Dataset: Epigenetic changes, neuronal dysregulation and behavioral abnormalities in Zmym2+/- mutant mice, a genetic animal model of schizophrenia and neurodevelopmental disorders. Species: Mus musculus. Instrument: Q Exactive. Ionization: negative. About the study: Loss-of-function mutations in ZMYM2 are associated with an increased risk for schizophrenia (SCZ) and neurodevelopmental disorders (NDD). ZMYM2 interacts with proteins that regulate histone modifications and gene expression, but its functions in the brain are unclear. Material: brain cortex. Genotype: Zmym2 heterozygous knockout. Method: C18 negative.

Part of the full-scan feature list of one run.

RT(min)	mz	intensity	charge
1.14	203.964	4.1e5	-
1.14	327.085	3.0e5	1
1.14	368.999	6.0e5	1
1.15	399.009	3.0e5	1
1.15	353.004	2.8e5	-
1.15	302.533	1.1e6	1
1.15	535.036	4.6e5	1
1.15	320.978	3.2e5	-
1.15	587.028	3.2e5	1
1.15	145.050	3.1e5	-
1.16	628.055	1.3e6	1
1.16	360.970	9.1e5	-
1.16	339.992	5.0e5	-
1.17	184.007	5.1e5	-
1.17	88.988	1.3e6	-
1.17	122.976	7.2e5	-
1.17	293.114	5.1e5	1
1.19	173.965	2.9e5	-
1.22	181.050	1.7e6	1
1.24	140.986	6.8e5	-
1.26	242.981	3.8e5	-
1.28	89.024	2.7e6	-
1.29	140.986	7.9e5	-
1.29	98.956	6.8e5	-
1.29	146.962	3.5e5	-
1.30	78.959	2.2e6	-
1.30	784.149	1.1e6	1
1.33	88.988	1.2e6	1
1.33	112.986	9.2e5	-
1.33	98.956	7.4e5	-
1.35	98.956	6.9e5	-
1.35	255.088	3.0e5	1
1.35	421.136	3.9e5	1
1.35	375.130	3.8e5	1
1.36	117.056	1.1e6	1
1.36	190.054	4.2e5	1
1.39	98.956	7.7e5	-
1.42	103.920	4.6e5	-
1.44	88.988	1.2e6	-
1.44	98.956	8.7e5	-
1.44	163.986	7.6e5	2
1.47	455.097	4.2e5	1
1.48	122.976	6.4e5	-
1.50	78.959	1.3e6	-
1.51	160.040	8.9e5	-
1.54	103.920	4.6e5	-
1.56	122.976	6.5e5	-
1.62	98.956	9.5e5	-
1.62	140.986	7.5e5	-
1.62	103.920	4.9e5	-
1.66	98.956	8.6e5	-
1.67	96.967	8.4e5	-
1.67	146.962	3.3e5	-
1.69	103.920	4.8e5	-
1.72	129.976	3.7e5	-
1.72	146.962	3.4e5	-
1.74	89.024	2.4e6	-
1.74	98.956	9.4e5	-
1.74	122.976	6.5e5	-
1.74	87.925	5.6e5	-
1.75	146.962	3.6e5	-
1.79	112.986	1.0e6	-
1.79	98.956	8.8e5	-
1.79	122.976	6.8e5	-
1.80	103.920	5.2e5	-
1.83	96.967	5.5e5	-
1.85	98.956	8.1e5	-
1.85	122.976	6.1e5	-
1.86	96.967	6.0e5	-
1.89	88.988	1.3e6	1
1.89	112.986	1.1e6	-
1.89	78.959	9.1e5	-
1.89	140.986	8.4e5	1
1.89	122.976	7.1e5	-
1.89	103.920	6.0e5	-
1.89	87.925	5.9e5	-
1.89	129.976	4.4e5	-
1.89	138.970	3.9e5	-
1.92	122.976	6.4e5	-
1.92	89.024	2.3e6	-
1.93	146.962	3.4e5	-
1.95	146.962	3.5e5	-
1.96	103.920	4.8e5	-
1.99	88.988	1.1e6	-
1.99	98.956	8.3e5	-
1.99	103.920	5.2e5	-
1.99	118.942	3.7e5	-
1.99	122.976	6.8e5	-
1.99	146.962	3.9e5	-
1.99	109.004	2.9e5	-
2.03	78.959	6.8e5	-
2.03	103.920	5.4e5	-
2.04	146.962	3.3e5	-
2.06	146.962	3.6e5	-
2.07	103.920	5.2e5	-
2.09	98.956	8.7e5	-
2.11	122.976	7.1e5	-
2.11	87.925	5.6e5	-
2.13	98.956	9.1e5	-
2.13	103.920	5.4e5	-
